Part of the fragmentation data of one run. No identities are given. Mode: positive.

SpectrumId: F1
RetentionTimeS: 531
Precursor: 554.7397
peaks:
  - [77.0595, 203]
  - [99.0784, 171]
  - [101.0952, 180]
  - [117.0902, 1000]
  - [175.1325, 298]
  - [203.1274, 174]
  - [233.1693, 394]
  - [244.1637, 161]
  - [446.2701, 229]
  - [551.5068, 144]

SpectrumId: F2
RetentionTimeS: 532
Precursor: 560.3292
peaks:
  - [84.0455, 1000]
  - [87.0452, 733]
  - [157.9073, 485]
  - [175.1336, 545]
  - [240.8775, 376]
  - [255.2290, 327]
  - [282.2911, 406]
  - [310.3092, 436]
  - [487.3187, 337]
  - [504.3143, 337]

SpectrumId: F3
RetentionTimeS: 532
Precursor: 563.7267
peaks:
  - [84.0425, 115]
  - [157.1045, 165]
  - [175.1338, 459]
  - [260.1553, 115]
  - [282.2774, 1000]
  - [309.3305, 150]
  - [310.3114, 182]
  - [560.3828, 115]
  - [561.3140, 268]
  - [561.3554, 271]

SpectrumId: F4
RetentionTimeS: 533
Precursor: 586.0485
peaks:
  - [125.9906, 54]
  - [245.9368, 52]
  - [287.9509, 51]
  - [475.9915, 112]
  - [494.0013, 55]
  - [558.0146, 650]
  - [559.0157, 76]
  - [560.0191, 73]
  - [582.8650, 89]
  - [586.0478, 1000]

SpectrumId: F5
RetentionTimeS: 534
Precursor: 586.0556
peaks:
  - [243.9385, 155]
  - [289.9008, 134]
  - [394.1571, 134]
  - [413.9689, 222]
  - [455.9875, 305]
  - [475.9938, 222]
  - [495.9917, 142]
  - [558.0154, 1000]
  - [559.0269, 272]
  - [582.8542, 138]

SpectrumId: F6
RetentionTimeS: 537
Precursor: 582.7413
peaks:
  - [117.0904, 466]
  - [175.1374, 311]
  - [186.1214, 351]
  - [245.9369, 581]
  - [280.2652, 365]
  - [282.2737, 351]
  - [285.9518, 351]
  - [467.3064, 270]
  - [475.9947, 581]
  - [558.0167, 1000]

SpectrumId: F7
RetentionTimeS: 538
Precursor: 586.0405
peaks:
  - [186.1258, 97]
  - [186.9630, 134]
  - [208.9617, 87]
  - [267.9388, 83]
  - [351.9604, 85]
  - [475.9956, 87]
  - [531.2410, 111]
  - [558.0166, 351]
  - [583.4593, 97]
  - [586.0478, 1000]

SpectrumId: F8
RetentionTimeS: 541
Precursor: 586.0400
peaks:
  - [117.0910, 162]
  - [246.9209, 207]
  - [265.9471, 143]
  - [287.9443, 126]
  - [413.9758, 140]
  - [475.9919, 213]
  - [512.7485, 129]
  - [558.0219, 493]
  - [559.0139, 311]
  - [586.0458, 1000]

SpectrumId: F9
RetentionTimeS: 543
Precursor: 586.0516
peaks:
  - [81.0307, 130]
  - [227.9222, 80]
  - [351.2295, 96]
  - [413.9740, 112]
  - [419.1344, 75]
  - [447.2810, 88]
  - [496.3363, 105]
  - [531.2437, 168]
  - [558.0137, 482]
  - [586.0458, 1000]

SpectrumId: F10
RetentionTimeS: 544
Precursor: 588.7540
peaks:
  - [117.0870, 114]
  - [161.1159, 83]
  - [186.1236, 134]
  - [215.1410, 106]
  - [287.9550, 88]
  - [419.1202, 83]
  - [531.2341, 136]
  - [558.0198, 383]
  - [586.0488, 1000]
  - [587.0587, 216]

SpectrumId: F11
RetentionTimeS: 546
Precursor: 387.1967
peaks:
  - [123.0808, 96]
  - [171.0532, 62]
  - [207.2125, 65]
  - [223.0650, 60]
  - [225.0428, 93]
  - [283.1530, 60]
  - [341.1932, 101]
  - [343.1811, 73]
  - [385.2523, 458]
  - [387.1990, 1000]

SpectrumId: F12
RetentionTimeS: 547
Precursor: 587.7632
peaks:
  - [87.0449, 140]
  - [117.0852, 129]
  - [233.1777, 125]
  - [246.9250, 123]
  - [305.8792, 99]
  - [413.9754, 123]
  - [414.8936, 106]
  - [558.0178, 472]
  - [559.0165, 205]
  - [586.0466, 1000]

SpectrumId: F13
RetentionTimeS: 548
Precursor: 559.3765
peaks:
  - [87.0431, 422]
  - [107.0470, 91]
  - [117.0919, 89]
  - [124.0902, 109]
  - [157.1182, 89]
  - [229.1121, 100]
  - [316.9459, 94]
  - [379.2859, 91]
  - [515.3214, 127]
  - [559.3770, 1000]

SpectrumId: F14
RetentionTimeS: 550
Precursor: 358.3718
peaks:
  - [81.0696, 95]
  - [106.0871, 105]
  - [121.0994, 86]
  - [297.1907, 82]
  - [310.8015, 118]
  - [314.2672, 122]
  - [356.1387, 112]
  - [356.2121, 132]
  - [356.2890, 148]
  - [358.3703, 1000]

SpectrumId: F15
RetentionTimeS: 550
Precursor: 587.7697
peaks:
  - [101.0988, 51]
  - [115.0733, 55]
  - [117.0890, 180]
  - [175.1315, 271]
  - [177.1189, 64]
  - [204.1567, 100]
  - [233.1777, 176]
  - [558.0137, 255]
  - [559.0177, 91]
  - [586.0461, 1000]

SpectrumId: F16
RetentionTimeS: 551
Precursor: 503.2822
peaks:
  - [124.1189, 58]
  - [249.2216, 64]
  - [424.7246, 78]
  - [457.2116, 87]
  - [458.2903, 66]
  - [485.3400, 61]
  - [487.4179, 81]
  - [501.3239, 153]
  - [501.3875, 171]
  - [503.2824, 1000]

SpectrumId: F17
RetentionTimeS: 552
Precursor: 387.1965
peaks:
  - [178.0676, 69]
  - [223.0450, 69]
  - [233.1892, 74]
  - [262.1027, 67]
  - [326.3086, 67]
  - [339.3505, 94]
  - [341.1948, 141]
  - [385.2606, 97]
  - [385.2866, 94]
  - [387.1975, 1000]

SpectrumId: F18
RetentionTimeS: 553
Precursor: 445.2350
peaks:
  - [91.0567, 196]
  - [149.0196, 631]
  - [205.1183, 203]
  - [299.1534, 239]
  - [363.3221, 283]
  - [399.2520, 290]
  - [400.2281, 319]
  - [429.2089, 217]
  - [430.0006, 196]
  - [443.3307, 1000]

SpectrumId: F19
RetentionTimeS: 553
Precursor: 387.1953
peaks:
  - [90.9772, 109]
  - [124.1181, 72]
  - [131.9759, 61]
  - [219.1768, 55]
  - [271.1247, 57]
  - [329.1447, 59]
  - [341.1905, 223]
  - [385.2486, 190]
  - [385.2891, 74]
  - [387.1982, 1000]

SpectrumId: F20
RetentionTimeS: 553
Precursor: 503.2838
peaks:
  - [111.0475, 119]
  - [117.0891, 95]
  - [190.8918, 83]
  - [230.8956, 86]
  - [291.8116, 92]
  - [332.9283, 89]
  - [369.2219, 86]
  - [457.2690, 144]
  - [501.3451, 211]
  - [503.2787, 1000]

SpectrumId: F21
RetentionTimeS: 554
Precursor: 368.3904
peaks:
  - [87.0418, 76]
  - [130.1581, 127]
  - [132.1017, 73]
  - [149.0497, 76]
  - [165.1614, 88]
  - [183.1828, 73]
  - [285.0031, 76]
  - [349.3291, 79]
  - [350.3339, 73]
  - [368.3912, 1000]

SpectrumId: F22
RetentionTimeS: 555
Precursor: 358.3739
peaks:
  - [128.1466, 550]
  - [149.1013, 750]
  - [190.9128, 750]
  - [206.1049, 525]
  - [237.0958, 800]
  - [243.1162, 675]
  - [261.9485, 1000]
  - [283.9620, 650]
  - [338.3350, 875]
  - [340.2127, 600]

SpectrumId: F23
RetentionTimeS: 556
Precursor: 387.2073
peaks:
  - [87.0448, 370]
  - [98.9830, 261]
  - [215.0704, 272]
  - [261.8738, 315]
  - [270.9363, 359]
  - [329.1892, 283]
  - [339.2278, 370]
  - [342.1916, 380]
  - [371.2185, 250]
  - [385.2514, 1000]

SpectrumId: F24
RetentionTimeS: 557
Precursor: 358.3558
peaks:
  - [102.0924, 500]
  - [190.9013, 1000]
  - [242.8541, 515]
  - [254.2540, 603]
  - [284.1791, 618]
  - [310.3133, 603]
  - [318.9879, 486]
  - [338.3507, 603]
  - [339.3390, 486]
  - [340.3539, 530]

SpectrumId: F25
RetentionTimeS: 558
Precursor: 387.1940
peaks:
  - [167.0523, 60]
  - [169.1878, 60]
  - [186.9967, 63]
  - [317.2092, 71]
  - [339.3430, 105]
  - [371.2232, 60]
  - [377.8253, 60]
  - [385.2559, 220]
  - [385.2913, 68]
  - [387.1972, 1000]

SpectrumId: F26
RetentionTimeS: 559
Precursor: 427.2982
peaks:
  - [125.0609, 51]
  - [172.0918, 55]
  - [175.1509, 65]
  - [181.0806, 53]
  - [197.0746, 79]
  - [265.2463, 59]
  - [285.8221, 73]
  - [339.2247, 57]
  - [408.3743, 79]
  - [427.3006, 1000]

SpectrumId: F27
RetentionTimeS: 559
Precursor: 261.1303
peaks:
  - [126.9476, 56]
  - [144.0937, 62]
  - [174.0704, 51]
  - [175.0647, 67]
  - [180.0776, 46]
  - [188.1452, 59]
  - [205.0770, 54]
  - [219.0844, 59]
  - [261.1304, 1000]

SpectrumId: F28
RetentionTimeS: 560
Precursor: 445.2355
peaks:
  - [101.0599, 187]
  - [157.0988, 155]
  - [259.1158, 168]
  - [295.2011, 252]
  - [342.1996, 161]
  - [399.2342, 168]
  - [425.3201, 194]
  - [442.3496, 161]
  - [443.2996, 1000]
  - [443.3367, 639]

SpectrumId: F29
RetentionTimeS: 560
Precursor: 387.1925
peaks:
  - [103.0789, 71]
  - [185.0794, 84]
  - [255.2256, 71]
  - [284.1502, 64]
  - [339.3498, 82]
  - [385.2071, 75]
  - [385.2649, 199]
  - [385.2887, 224]
  - [385.3414, 62]
  - [387.1973, 1000]

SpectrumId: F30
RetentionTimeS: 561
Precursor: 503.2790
peaks:
  - [176.0364, 89]
  - [187.9175, 86]
  - [275.2065, 89]
  - [281.2680, 100]
  - [338.1894, 94]
  - [401.1665, 119]
  - [457.2827, 192]
  - [458.2812, 92]
  - [501.3337, 125]
  - [503.2849, 1000]

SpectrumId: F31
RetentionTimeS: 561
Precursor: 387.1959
peaks:
  - [96.0877, 52]
  - [163.0124, 91]
  - [190.9015, 50]
  - [202.8911, 54]
  - [227.1290, 96]
  - [291.2133, 54]
  - [339.3423, 89]
  - [342.1971, 72]
  - [385.2587, 348]
  - [387.1967, 1000]

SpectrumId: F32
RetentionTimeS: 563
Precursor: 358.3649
peaks:
  - [88.0735, 57]
  - [100.0732, 54]
  - [124.0847, 36]
  - [276.9353, 49]
  - [283.1778, 46]
  - [338.3437, 72]
  - [339.2219, 41]
  - [356.2768, 44]
  - [356.3479, 39]
  - [358.3662, 1000]

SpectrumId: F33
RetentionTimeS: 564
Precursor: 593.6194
peaks:
  - [177.1158, 123]
  - [309.3260, 213]
  - [310.3100, 1000]
  - [311.3102, 336]
  - [327.3399, 235]
  - [328.3430, 213]
  - [447.2760, 139]
  - [590.4246, 170]
  - [591.3779, 262]
  - [591.4299, 142]

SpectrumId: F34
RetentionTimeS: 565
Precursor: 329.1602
peaks:
  - [90.9813, 781]
  - [156.0916, 536]
  - [171.0094, 536]
  - [171.0723, 683]
  - [197.1290, 658]
  - [237.1442, 610]
  - [243.0411, 707]
  - [281.9026, 585]
  - [282.2939, 1000]
  - [327.2643, 585]

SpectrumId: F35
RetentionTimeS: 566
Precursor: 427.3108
peaks:
  - [97.1005, 1000]
  - [126.0952, 702]
  - [151.0397, 574]
  - [163.1057, 468]
  - [177.0888, 447]
  - [211.0459, 702]
  - [215.1326, 425]
  - [278.0605, 468]
  - [397.9200, 681]
  - [425.3322, 553]

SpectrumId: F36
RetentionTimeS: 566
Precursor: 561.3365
peaks:
  - [155.1085, 87]
  - [223.8860, 95]
  - [282.2730, 111]
  - [310.3224, 106]
  - [415.2408, 87]
  - [470.8670, 84]
  - [515.3170, 330]
  - [515.3636, 84]
  - [559.3793, 1000]
  - [559.5222, 361]

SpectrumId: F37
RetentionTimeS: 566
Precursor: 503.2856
peaks:
  - [113.0663, 177]
  - [203.1711, 102]
  - [243.1182, 88]
  - [266.2558, 88]
  - [333.2560, 99]
  - [336.9826, 109]
  - [457.2709, 282]
  - [458.2834, 112]
  - [501.3439, 279]
  - [503.2869, 1000]

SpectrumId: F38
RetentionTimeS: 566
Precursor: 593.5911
peaks:
  - [87.0470, 252]
  - [309.3304, 265]
  - [310.3086, 1000]
  - [327.3385, 268]
  - [328.3339, 137]
  - [338.3403, 134]
  - [590.0616, 181]
  - [591.3583, 162]
  - [591.3988, 224]
  - [593.5945, 792]

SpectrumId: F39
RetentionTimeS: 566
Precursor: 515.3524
peaks:
  - [117.0908, 62]
  - [244.1637, 68]
  - [255.1202, 57]
  - [256.8846, 64]
  - [281.1323, 59]
  - [335.0002, 64]
  - [373.1900, 57]
  - [469.3167, 83]
  - [469.3481, 57]
  - [515.3541, 1000]

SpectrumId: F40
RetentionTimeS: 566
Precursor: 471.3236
peaks:
  - [166.0960, 828]
  - [175.0580, 586]
  - [178.1158, 448]
  - [199.0381, 552]
  - [283.1765, 586]
  - [314.9849, 535]
  - [325.1781, 1000]
  - [339.1333, 448]
  - [468.4007, 466]
  - [469.3712, 569]

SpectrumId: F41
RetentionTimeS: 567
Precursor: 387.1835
peaks:
  - [122.1055, 281]
  - [169.1017, 316]
  - [177.0785, 298]
  - [177.1144, 281]
  - [190.1593, 254]
  - [225.0402, 377]
  - [265.0375, 298]
  - [341.1882, 386]
  - [385.2560, 491]
  - [385.2926, 1000]

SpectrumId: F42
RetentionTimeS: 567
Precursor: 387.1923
peaks:
  - [99.9883, 199]
  - [137.0960, 137]
  - [220.1242, 164]
  - [284.1523, 151]
  - [328.0548, 212]
  - [341.1951, 486]
  - [385.2160, 377]
  - [385.2569, 1000]
  - [385.2876, 753]
  - [385.3258, 205]

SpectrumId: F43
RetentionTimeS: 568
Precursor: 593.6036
peaks:
  - [93.0202, 67]
  - [275.9943, 65]
  - [284.2661, 83]
  - [309.3299, 158]
  - [310.3111, 1000]
  - [311.3164, 348]
  - [327.3387, 228]
  - [328.3387, 140]
  - [575.3889, 65]
  - [593.5997, 684]

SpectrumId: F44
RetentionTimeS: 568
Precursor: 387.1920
peaks:
  - [87.0548, 109]
  - [103.0732, 129]
  - [282.8170, 124]
  - [283.1445, 224]
  - [298.0870, 189]
  - [301.0140, 149]
  - [341.1953, 124]
  - [345.1785, 164]
  - [385.2531, 612]
  - [385.2891, 1000]

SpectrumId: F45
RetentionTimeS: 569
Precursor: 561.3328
peaks:
  - [87.0470, 72]
  - [145.1006, 90]
  - [190.9021, 94]
  - [222.9845, 90]
  - [282.2787, 105]
  - [310.3177, 156]
  - [515.3203, 136]
  - [559.2946, 112]
  - [559.3792, 1000]
  - [559.5223, 333]

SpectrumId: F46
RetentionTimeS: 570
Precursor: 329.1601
peaks:
  - [90.9759, 109]
  - [159.0829, 96]
  - [207.1263, 96]
  - [263.8866, 96]
  - [283.1474, 151]
  - [306.2586, 87]
  - [310.3090, 141]
  - [327.0466, 80]
  - [327.2726, 135]
  - [329.1586, 1000]

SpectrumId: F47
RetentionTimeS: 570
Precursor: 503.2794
peaks:
  - [99.0788, 81]
  - [217.0847, 76]
  - [271.2577, 93]
  - [302.8213, 81]
  - [336.8996, 84]
  - [457.2762, 194]
  - [495.8451, 73]
  - [501.3382, 143]
  - [501.3788, 155]
  - [503.2826, 1000]

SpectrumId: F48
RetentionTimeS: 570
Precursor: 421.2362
peaks:
  - [151.0947, 622]
  - [161.0795, 578]
  - [220.9643, 1000]
  - [225.1098, 778]
  - [227.2080, 933]
  - [228.2069, 756]
  - [239.1471, 734]
  - [321.1508, 734]
  - [401.0957, 734]
  - [419.2190, 578]

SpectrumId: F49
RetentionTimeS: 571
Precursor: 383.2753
peaks:
  - [87.0403, 132]
  - [155.1476, 129]
  - [168.0730, 110]
  - [184.8834, 85]
  - [327.2834, 88]
  - [338.2057, 82]
  - [338.3407, 233]
  - [381.3343, 82]
  - [381.3511, 98]
  - [383.2758, 1000]

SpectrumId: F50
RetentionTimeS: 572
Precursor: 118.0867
peaks:
  - [118.0470, 54]
  - [118.0873, 1000]
  - [118.1224, 107]

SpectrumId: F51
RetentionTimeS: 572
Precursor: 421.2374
peaks:
  - [125.0961, 111]
  - [154.0467, 94]
  - [156.1446, 94]
  - [170.9655, 111]
  - [195.1217, 128]
  - [203.0450, 88]
  - [221.0599, 128]
  - [373.9380, 97]
  - [419.2713, 77]
  - [421.2329, 1000]

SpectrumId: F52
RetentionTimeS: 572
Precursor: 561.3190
peaks:
  - [157.1200, 87]
  - [282.2809, 170]
  - [308.9869, 95]
  - [310.3072, 87]
  - [407.1540, 104]
  - [559.2467, 85]
  - [559.3834, 1000]
  - [559.4464, 99]
  - [559.5132, 244]
  - [561.3273, 860]

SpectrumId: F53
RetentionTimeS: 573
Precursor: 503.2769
peaks:
  - [83.0232, 355]
  - [133.9914, 323]
  - [163.0020, 312]
  - [165.1156, 387]
  - [262.2724, 355]
  - [334.1096, 355]
  - [457.2453, 258]
  - [457.2811, 1000]
  - [492.5984, 376]
  - [501.3316, 903]

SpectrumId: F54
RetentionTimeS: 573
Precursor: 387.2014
peaks:
  - [103.0371, 51]
  - [218.9239, 64]
  - [257.1372, 37]
  - [299.0695, 51]
  - [305.1097, 73]
  - [341.1897, 105]
  - [343.1923, 43]
  - [385.2595, 226]
  - [385.2970, 199]
  - [387.1993, 1000]

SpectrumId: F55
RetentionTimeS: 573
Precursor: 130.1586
peaks:
  - [97.0134, 88]
  - [130.1591, 1000]

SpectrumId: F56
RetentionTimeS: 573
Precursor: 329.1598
peaks:
  - [124.0848, 101]
  - [149.0931, 107]
  - [226.9910, 107]
  - [227.2025, 97]
  - [231.8882, 85]
  - [262.8251, 94]
  - [295.2456, 79]
  - [310.3094, 145]
  - [327.0005, 94]
  - [329.1598, 1000]

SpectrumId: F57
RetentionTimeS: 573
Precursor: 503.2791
peaks:
  - [134.0929, 61]
  - [172.9779, 55]
  - [213.1422, 50]
  - [449.8776, 68]
  - [457.2832, 68]
  - [460.2948, 59]
  - [500.2858, 59]
  - [501.3055, 85]
  - [501.3348, 74]
  - [503.2826, 1000]

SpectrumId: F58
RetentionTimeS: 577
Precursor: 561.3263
peaks:
  - [282.2782, 84]
  - [298.1869, 72]
  - [308.8335, 84]
  - [310.3075, 107]
  - [515.3164, 170]
  - [516.3212, 114]
  - [517.3185, 58]
  - [559.3792, 727]
  - [559.5144, 243]
  - [561.3272, 1000]

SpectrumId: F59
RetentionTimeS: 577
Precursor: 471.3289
peaks:
  - [123.1172, 40]
  - [139.1471, 48]
  - [171.0048, 42]
  - [179.1213, 50]
  - [233.2275, 59]
  - [241.1559, 60]
  - [304.9697, 51]
  - [346.3768, 43]
  - [424.3274, 46]
  - [471.3282, 1000]

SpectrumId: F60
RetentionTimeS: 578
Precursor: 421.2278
peaks:
  - [85.1041, 62]
  - [146.9826, 67]
  - [181.9425, 69]
  - [195.1166, 79]
  - [203.0456, 57]
  - [221.0599, 131]
  - [227.2381, 60]
  - [321.1472, 114]
  - [419.2791, 119]
  - [421.2339, 1000]

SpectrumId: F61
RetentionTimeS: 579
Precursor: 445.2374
peaks:
  - [164.9237, 51]
  - [244.9091, 71]
  - [299.1609, 91]
  - [383.2042, 57]
  - [399.2523, 157]
  - [400.2323, 106]
  - [419.0870, 57]
  - [443.3002, 250]
  - [443.3348, 228]
  - [445.2433, 1000]

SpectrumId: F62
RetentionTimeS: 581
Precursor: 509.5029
peaks:
  - [243.2415, 76]
  - [253.2638, 166]
  - [254.2484, 629]
  - [255.2514, 86]
  - [271.2758, 207]
  - [282.2794, 501]
  - [283.2809, 196]
  - [299.3090, 188]
  - [310.3141, 178]
  - [509.5080, 1000]

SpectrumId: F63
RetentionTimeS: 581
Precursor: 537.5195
peaks:
  - [117.0970, 92]
  - [281.2885, 167]
  - [282.2781, 1000]
  - [283.2827, 211]
  - [299.3139, 140]
  - [367.1791, 92]
  - [371.2671, 104]
  - [477.2529, 152]
  - [517.0342, 116]
  - [535.3240, 152]

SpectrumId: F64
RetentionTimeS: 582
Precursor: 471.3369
peaks:
  - [202.9361, 1000]
  - [229.1064, 639]
  - [249.1358, 750]
  - [353.1122, 695]
  - [415.2430, 722]
  - [423.3334, 973]
  - [468.5583, 611]
  - [469.2016, 639]
  - [469.2696, 806]
  - [469.3122, 1000]

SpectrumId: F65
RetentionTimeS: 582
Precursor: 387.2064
peaks:
  - [99.0830, 137]
  - [148.9610, 171]
  - [173.0107, 137]
  - [191.0175, 166]
  - [209.1527, 160]
  - [341.1801, 177]
  - [352.7710, 149]
  - [385.2119, 149]
  - [385.2548, 1000]
  - [385.2956, 400]

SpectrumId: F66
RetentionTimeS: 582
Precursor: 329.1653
peaks:
  - [84.0462, 250]
  - [89.0591, 284]
  - [162.9013, 421]
  - [251.9174, 261]
  - [263.8718, 284]
  - [283.0994, 318]
  - [305.9269, 273]
  - [323.0103, 261]
  - [327.1757, 261]
  - [327.2130, 1000]

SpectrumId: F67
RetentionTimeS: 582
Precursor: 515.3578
peaks:
  - [101.0958, 48]
  - [185.9458, 42]
  - [201.1107, 41]
  - [227.2046, 50]
  - [257.0381, 44]
  - [275.1116, 42]
  - [283.2751, 44]
  - [513.5123, 44]
  - [513.8318, 47]
  - [515.3542, 1000]

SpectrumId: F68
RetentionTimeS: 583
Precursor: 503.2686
peaks:
  - [87.0432, 287]
  - [167.0323, 218]
  - [184.8862, 494]
  - [331.1898, 253]
  - [345.0093, 414]
  - [443.1401, 276]
  - [449.1944, 276]
  - [460.3847, 448]
  - [485.3355, 230]
  - [501.3368, 1000]

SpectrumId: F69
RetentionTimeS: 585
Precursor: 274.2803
peaks:
  - [83.0509, 786]
  - [106.0836, 810]
  - [107.0711, 429]
  - [150.0139, 1000]
  - [169.8418, 452]
  - [208.9083, 738]
  - [249.0651, 476]
  - [256.2619, 714]
  - [272.2961, 381]

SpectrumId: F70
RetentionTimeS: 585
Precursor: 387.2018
peaks:
  - [78.0904, 144]
  - [117.9620, 48]
  - [225.0425, 71]
  - [341.1577, 44]
  - [341.1882, 31]
  - [342.1966, 50]
  - [382.0809, 36]
  - [385.2587, 120]
  - [385.3387, 29]
  - [387.1997, 1000]

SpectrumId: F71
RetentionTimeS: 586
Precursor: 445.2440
peaks:
  - [162.0313, 72]
  - [242.9305, 76]
  - [243.8481, 56]
  - [283.1508, 72]
  - [299.1608, 96]
  - [399.1775, 58]
  - [399.2479, 204]
  - [443.2952, 132]
  - [443.3312, 160]
  - [445.2428, 1000]

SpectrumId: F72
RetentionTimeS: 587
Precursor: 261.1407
peaks:
  - [90.9781, 1000]
  - [167.0212, 750]
  - [172.0791, 1000]
  - [203.0303, 1000]
  - [203.0918, 959]
  - [219.1487, 834]
  - [243.0595, 834]
  - [259.1053, 917]

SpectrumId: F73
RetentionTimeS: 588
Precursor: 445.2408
peaks:
  - [133.0798, 41]
  - [157.0255, 35]
  - [375.1814, 50]
  - [399.2441, 219]
  - [400.2556, 47]
  - [406.4567, 37]
  - [442.8819, 50]
  - [443.2629, 40]
  - [443.3298, 172]
  - [445.2431, 1000]

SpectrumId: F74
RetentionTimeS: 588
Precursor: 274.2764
peaks:
  - [151.0935, 81]
  - [165.9558, 70]
  - [174.1067, 78]
  - [227.1793, 87]
  - [234.9687, 70]
  - [236.0605, 62]
  - [256.2710, 81]
  - [274.2747, 1000]

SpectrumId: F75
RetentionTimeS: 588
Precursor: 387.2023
peaks:
  - [106.9690, 36]
  - [149.0225, 39]
  - [184.9642, 39]
  - [208.1733, 56]
  - [283.1518, 33]
  - [341.1957, 45]
  - [367.7932, 41]
  - [385.2534, 113]
  - [385.2887, 142]
  - [387.1981, 1000]

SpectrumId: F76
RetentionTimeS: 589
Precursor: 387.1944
peaks:
  - [78.9064, 329]
  - [112.9537, 187]
  - [113.0929, 232]
  - [219.0351, 161]
  - [225.1618, 219]
  - [341.1997, 452]
  - [355.0592, 161]
  - [385.1681, 187]
  - [385.2080, 200]
  - [385.2634, 1000]

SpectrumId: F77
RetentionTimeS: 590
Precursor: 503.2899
peaks:
  - [117.0854, 29]
  - [121.0986, 47]
  - [167.0278, 31]
  - [169.0825, 36]
  - [336.2178, 36]
  - [415.2377, 29]
  - [457.2988, 42]
  - [500.4612, 35]
  - [501.3364, 115]
  - [503.2834, 1000]

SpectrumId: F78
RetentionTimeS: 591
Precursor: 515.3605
peaks:
  - [143.0486, 46]
  - [179.0221, 39]
  - [435.0799, 50]
  - [503.8708, 43]
  - [512.4985, 60]
  - [512.9784, 41]
  - [513.3640, 45]
  - [513.4094, 41]
  - [513.8527, 42]
  - [515.3582, 1000]

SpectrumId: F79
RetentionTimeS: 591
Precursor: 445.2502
peaks:
  - [82.9399, 68]
  - [167.0627, 62]
  - [300.1711, 66]
  - [335.1195, 58]
  - [357.1971, 72]
  - [399.2364, 210]
  - [405.9189, 58]
  - [443.2969, 196]
  - [443.3350, 101]
  - [445.2448, 1000]

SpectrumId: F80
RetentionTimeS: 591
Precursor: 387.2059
peaks:
  - [107.0854, 177]
  - [168.0771, 239]
  - [216.9175, 239]
  - [234.1705, 192]
  - [283.1503, 508]
  - [324.0382, 192]
  - [341.1900, 831]
  - [342.1968, 192]
  - [385.2534, 1000]
  - [385.3047, 785]

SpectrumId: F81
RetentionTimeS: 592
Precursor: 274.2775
peaks:
  - [254.2495, 60]
  - [270.8546, 74]
  - [271.2734, 51]
  - [274.2736, 1000]

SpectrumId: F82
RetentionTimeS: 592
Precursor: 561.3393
peaks:
  - [282.2791, 170]
  - [309.3448, 65]
  - [310.3163, 76]
  - [385.1688, 56]
  - [390.0992, 75]
  - [478.8244, 59]
  - [515.3256, 76]
  - [559.3798, 1000]
  - [559.4426, 73]
  - [559.5230, 441]

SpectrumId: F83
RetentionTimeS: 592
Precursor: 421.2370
peaks:
  - [82.9456, 122]
  - [146.9849, 119]
  - [203.0391, 116]
  - [221.0599, 211]
  - [284.3013, 80]
  - [305.1880, 76]
  - [321.1420, 425]
  - [331.2639, 83]
  - [418.9955, 92]
  - [421.2339, 1000]

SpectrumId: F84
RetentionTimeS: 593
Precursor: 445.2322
peaks:
  - [97.0641, 290]
  - [107.9656, 318]
  - [139.1484, 290]
  - [179.0110, 308]
  - [299.1587, 495]
  - [341.2014, 271]
  - [399.2476, 1000]
  - [400.2615, 327]
  - [403.0034, 290]
  - [443.3392, 944]

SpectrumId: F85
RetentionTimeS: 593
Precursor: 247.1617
peaks:
  - [80.9480, 71]
  - [83.0558, 23]
  - [116.0518, 27]
  - [124.0867, 1000]
  - [125.0871, 29]
  - [148.0846, 55]
  - [165.1160, 60]
  - [189.1139, 86]
  - [206.1377, 47]
  - [221.1509, 24]

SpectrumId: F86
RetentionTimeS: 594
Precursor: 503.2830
peaks:
  - [191.1351, 86]
  - [257.1599, 96]
  - [268.9988, 69]
  - [415.2883, 79]
  - [457.2811, 101]
  - [458.2888, 115]
  - [496.8148, 81]
  - [501.3319, 192]
  - [501.4368, 96]
  - [503.2830, 1000]

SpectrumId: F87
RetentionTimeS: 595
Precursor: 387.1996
peaks:
  - [132.0993, 63]
  - [162.0163, 72]
  - [177.1407, 42]
  - [186.9780, 46]
  - [284.8151, 52]
  - [341.1986, 110]
  - [385.1610, 48]
  - [385.2540, 219]
  - [385.2998, 298]
  - [387.1976, 1000]

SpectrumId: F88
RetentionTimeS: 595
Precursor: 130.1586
peaks:
  - [85.0446, 70]
  - [130.1597, 1000]

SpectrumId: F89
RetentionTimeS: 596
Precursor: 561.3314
peaks:
  - [158.0528, 40]
  - [282.2761, 58]
  - [458.2792, 40]
  - [503.3324, 79]
  - [515.3199, 82]
  - [547.5207, 45]
  - [558.4497, 45]
  - [559.3812, 854]
  - [559.5176, 469]
  - [561.3273, 1000]

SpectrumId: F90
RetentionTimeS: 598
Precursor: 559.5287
peaks:
  - [80.9457, 340]
  - [134.0901, 340]
  - [158.9704, 436]
  - [171.0668, 362]
  - [303.1510, 415]
  - [411.2708, 372]
  - [457.2755, 458]
  - [515.3187, 1000]
  - [557.2059, 415]
  - [557.3829, 574]

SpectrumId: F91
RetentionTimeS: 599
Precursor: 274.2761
peaks:
  - [106.9480, 33]
  - [153.0592, 43]
  - [172.1166, 33]
  - [193.2000, 49]
  - [196.9347, 51]
  - [201.1587, 40]
  - [212.2397, 41]
  - [215.0876, 44]
  - [256.2680, 62]
  - [274.2743, 1000]

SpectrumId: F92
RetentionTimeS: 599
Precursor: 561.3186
peaks:
  - [145.0491, 69]
  - [201.0174, 59]
  - [348.9904, 59]
  - [515.3225, 88]
  - [516.3201, 61]
  - [517.3229, 61]
  - [520.5001, 59]
  - [559.3784, 1000]
  - [559.5203, 276]
  - [561.3268, 853]

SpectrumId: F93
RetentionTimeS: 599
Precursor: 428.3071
peaks:
  - [90.9800, 442]
  - [190.9005, 250]
  - [223.1184, 394]
  - [226.9513, 356]
  - [294.2121, 317]
  - [358.8087, 298]
  - [361.1872, 346]
  - [375.2459, 269]
  - [386.9826, 414]
  - [428.3069, 1000]

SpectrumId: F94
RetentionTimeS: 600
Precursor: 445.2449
peaks:
  - [80.0243, 70]
  - [91.0522, 85]
  - [118.9739, 114]
  - [275.1138, 82]
  - [399.2427, 189]
  - [443.0159, 67]
  - [443.2602, 122]
  - [443.2990, 244]
  - [443.3245, 249]
  - [445.2430, 1000]

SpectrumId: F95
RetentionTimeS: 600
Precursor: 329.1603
peaks:
  - [80.9502, 80]
  - [90.9717, 101]
  - [106.0866, 98]
  - [124.0896, 128]
  - [220.7440, 98]
  - [268.1644, 83]
  - [282.1726, 142]
  - [283.1516, 80]
  - [285.1913, 80]
  - [329.1607, 1000]

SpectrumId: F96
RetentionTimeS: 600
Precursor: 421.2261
peaks:
  - [146.9818, 376]
  - [177.0851, 329]
  - [221.0549, 1000]
  - [286.9892, 365]
  - [303.1530, 318]
  - [308.1674, 435]
  - [321.1429, 800]
  - [323.1513, 365]
  - [419.2078, 341]
  - [419.2784, 459]

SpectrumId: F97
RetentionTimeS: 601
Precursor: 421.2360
peaks:
  - [146.9777, 544]
  - [171.1390, 367]
  - [204.0086, 405]
  - [221.0526, 671]
  - [223.1179, 1000]
  - [321.1357, 557]
  - [322.7198, 430]
  - [359.1698, 532]
  - [419.2163, 393]
  - [419.2904, 633]

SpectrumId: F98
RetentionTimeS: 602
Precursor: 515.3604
peaks:
  - [88.0643, 696]
  - [287.8112, 674]
  - [343.1444, 696]
  - [392.7509, 674]
  - [401.0190, 717]
  - [469.3178, 891]
  - [502.2549, 848]
  - [508.9019, 652]
  - [512.3856, 1000]
  - [512.5037, 957]

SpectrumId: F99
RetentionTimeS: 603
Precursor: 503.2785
peaks:
  - [127.0750, 107]
  - [195.9482, 92]
  - [326.9931, 90]
  - [412.0071, 63]
  - [457.2787, 237]
  - [500.3188, 68]
  - [501.3120, 87]
  - [501.3745, 266]
  - [501.4805, 92]
  - [503.2838, 1000]

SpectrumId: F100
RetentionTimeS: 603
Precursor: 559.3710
peaks:
  - [87.0449, 128]
  - [88.0409, 59]
  - [222.9735, 70]
  - [356.2079, 56]
  - [457.2799, 64]
  - [516.3032, 53]
  - [556.3668, 57]
  - [557.3915, 78]
  - [557.4885, 142]
  - [559.3791, 1000]

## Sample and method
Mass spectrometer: maXis
Study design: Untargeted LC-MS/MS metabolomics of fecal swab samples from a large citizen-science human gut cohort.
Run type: blank
Project: AmericanGut3K dataset
